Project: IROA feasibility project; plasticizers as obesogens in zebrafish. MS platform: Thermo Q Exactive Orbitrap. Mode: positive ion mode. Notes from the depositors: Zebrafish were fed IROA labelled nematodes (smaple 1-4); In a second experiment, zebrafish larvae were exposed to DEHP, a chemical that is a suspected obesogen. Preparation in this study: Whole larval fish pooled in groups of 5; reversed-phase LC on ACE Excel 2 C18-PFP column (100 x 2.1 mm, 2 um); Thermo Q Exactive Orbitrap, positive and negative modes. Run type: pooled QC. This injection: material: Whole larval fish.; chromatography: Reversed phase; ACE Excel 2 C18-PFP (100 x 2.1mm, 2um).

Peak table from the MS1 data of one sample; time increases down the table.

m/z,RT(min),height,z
73.065,7.58,1.4e5,-
115.075,7.59,9.0e5,1
199.096,7.59,2.9e5,1
127.047,7.59,2.3e5,-
149.117,7.59,8.9e5,1
213.073,7.59,8.6e5,1
144.541,7.59,6.7e5,-
115.039,7.59,4.2e5,1
135.536,7.59,3.6e5,-
190.107,7.59,2.8e5,1
129.055,7.59,2.7e5,-
131.106,7.59,1.4e5,-
140.068,7.60,1.0e6,1
156.049,7.60,3.5e5,2
202.090,7.60,1.5e5,-
104.030,7.61,2.2e5,-
157.085,7.61,9.5e5,1
179.068,7.61,9.2e5,1
174.113,7.61,5.2e5,1
170.081,7.61,2.6e5,-
139.075,7.61,2.2e5,-
202.144,7.61,2.1e5,1
245.136,7.61,1.4e5,-
129.091,7.62,7.3e5,1
134.054,7.62,1.4e5,-
111.080,7.62,1.4e5,-
226.070,7.62,1.7e5,-
130.966,7.63,3.7e5,-
111.541,7.63,2.6e5,-
272.160,7.63,2.1e5,-
261.123,7.63,1.8e5,-
264.141,7.63,1.5e5,-
100.510,7.64,1.6e5,-
74.023,7.64,4.1e5,-
132.077,7.64,2.4e5,-
243.052,7.64,6.0e5,-
134.093,7.64,3.7e5,-
142.539,7.64,2.8e5,-
246.072,7.64,2.0e5,-
200.104,7.64,1.9e5,-
292.067,7.64,1.6e5,-
117.056,7.65,8.5e5,-
230.138,7.65,7.6e5,-
392.189,7.65,7.5e5,1
162.110,7.65,7.2e5,-
151.544,7.65,5.1e5,2
76.030,7.65,3.4e5,-
237.113,7.65,2.9e5,-
153.106,7.65,2.9e5,-
119.071,7.65,2.9e5,-
419.221,7.65,2.5e5,-
415.223,7.65,2.1e5,-
163.095,7.65,2.0e5,-
205.599,7.65,1.7e5,-
215.802,7.65,1.7e5,-
319.171,7.65,1.7e5,-
224.111,7.65,1.4e5,-
132.081,7.65,1.3e6,-
139.095,7.65,1.2e6,-
169.126,7.65,1.2e6,-
118.065,7.65,1.1e6,-
412.206,7.65,1.0e6,1
214.127,7.65,8.0e5,-
190.084,7.65,7.4e5,-
423.243,7.65,7.1e5,1
431.259,7.65,6.8e5,-
143.072,7.65,4.7e5,-
125.083,7.65,4.1e5,-
154.114,7.65,3.8e5,-
204.791,7.65,3.1e5,-
300.086,7.65,2.5e5,-
203.111,7.65,2.4e5,-
147.099,7.65,2.2e5,-
148.057,7.65,2.0e5,-
205.409,7.65,2.0e5,-
142.065,7.65,1.7e5,-
153.054,7.65,1.6e5,-
141.536,7.65,1.4e5,-
144.081,7.65,8.7e5,-
155.089,7.65,8.7e5,-
141.111,7.65,7.7e5,-
126.092,7.65,5.8e5,-
147.067,7.65,3.8e5,-
115.053,7.65,3.4e5,-
133.084,7.65,2.6e5,-
181.096,7.65,2.4e5,-
209.606,7.65,2.4e5,-
232.130,7.65,2.2e5,-
249.060,7.65,1.8e5,-
77.038,7.65,1.5e5,-
254.088,7.66,3.9e5,-
170.060,7.66,3.7e5,-
157.062,7.66,3.2e5,-
76.030,7.66,2.9e5,-
163.052,7.66,2.8e5,-
363.161,7.66,2.1e5,-
124.084,7.66,1.8e5,-
203.083,7.66,1.5e5,-
157.076,7.66,1.4e5,-
160.076,7.66,8.3e5,1
190.076,7.66,6.8e5,-
170.109,7.66,5.2e5,-
289.050,7.66,4.0e5,-
221.093,7.66,3.9e5,-
153.044,7.66,2.5e5,-
89.507,7.66,2.4e5,-
237.087,7.66,2.3e5,-
201.112,7.66,2.3e5,-
152.071,7.66,2.2e5,-
358.205,7.66,2.2e5,-
197.102,7.66,2.1e5,-
204.089,7.66,2.0e5,-
229.589,7.66,1.9e5,-
131.068,7.66,1.9e5,-
399.203,7.66,1.7e5,-
82.022,7.66,1.5e5,-
223.036,7.66,5.7e5,-
228.132,7.66,2.4e5,-
149.060,7.66,1.7e5,-
224.069,7.66,1.4e5,-
442.204,7.66,1.3e5,-
217.096,7.66,4.0e5,-
70.013,7.67,1.2e6,-
190.049,7.67,3.5e5,-
108.536,7.67,2.1e5,-
100.033,7.67,6.1e5,-
113.963,7.68,1.9e5,-
377.169,7.68,1.4e5,-
211.036,7.69,5.2e5,1
101.528,7.69,2.1e5,-
79.018,7.69,1.3e6,-
144.541,7.69,1.1e6,1
367.136,7.69,1.5e5,-
109.065,7.69,9.5e5,1
192.054,7.69,8.8e5,2
147.546,7.69,4.5e5,-
156.049,7.69,4.5e5,2
126.531,7.69,4.4e5,-
252.053,7.69,3.8e5,1
167.557,7.69,1.7e5,2
119.049,7.69,1.4e5,-
111.044,7.70,9.0e5,1
81.070,7.70,3.4e5,1
204.122,7.70,3.2e5,-
136.038,7.70,3.2e5,-
389.117,7.70,1.4e5,1
124.076,7.71,3.9e5,1
272.159,7.71,5.7e5,1
393.208,7.71,3.7e5,1
371.226,7.71,3.2e5,1
264.141,7.71,3.1e5,1
215.124,7.71,1.6e5,-
245.185,7.71,1.6e5,1
261.123,7.72,3.9e5,1
166.050,7.72,1.5e5,-
174.113,7.74,4.8e5,1
92.522,7.75,4.1e5,-
111.117,7.75,3.1e5,1
211.094,7.75,2.6e5,1
153.091,7.75,2.5e5,1
134.546,7.75,1.7e5,-
303.191,7.75,6.3e5,1
143.552,7.75,1.5e5,-
229.094,7.76,2.5e5,1
156.042,7.76,2.4e5,1
295.128,7.76,5.2e5,1
155.106,7.76,2.5e5,1
173.117,7.76,1.7e5,1
191.127,7.76,1.6e5,-
172.096,7.76,1.4e5,1
98.984,7.77,2.0e5,-
145.086,7.77,1.6e5,-
213.111,7.77,1.5e5,-
134.054,7.77,3.2e5,-
111.080,7.77,2.4e5,1
243.182,7.77,1.4e5,-
83.086,7.77,1.4e5,-
267.180,7.78,1.8e5,1
289.161,7.78,1.8e5,1
372.185,7.78,1.8e5,1
82.022,7.78,1.5e5,-
115.075,7.79,7.6e5,1
217.107,7.81,1.1e6,1
157.549,7.81,2.0e5,2
257.098,7.81,1.5e5,1
228.063,7.81,9.4e5,1
146.060,7.81,6.1e5,1
206.081,7.81,2.1e5,1
100.510,7.81,1.5e5,-
402.231,7.83,2.5e5,1
176.972,7.83,1.3e5,-
129.536,7.85,1.2e6,-
156.102,7.85,6.6e5,1
243.133,7.85,2.7e5,1
432.280,7.86,1.2e6,1
138.091,7.86,1.2e6,1
138.541,7.86,5.3e5,-
161.081,7.86,5.2e5,1
115.075,7.86,4.6e5,1
155.070,7.86,3.5e5,1
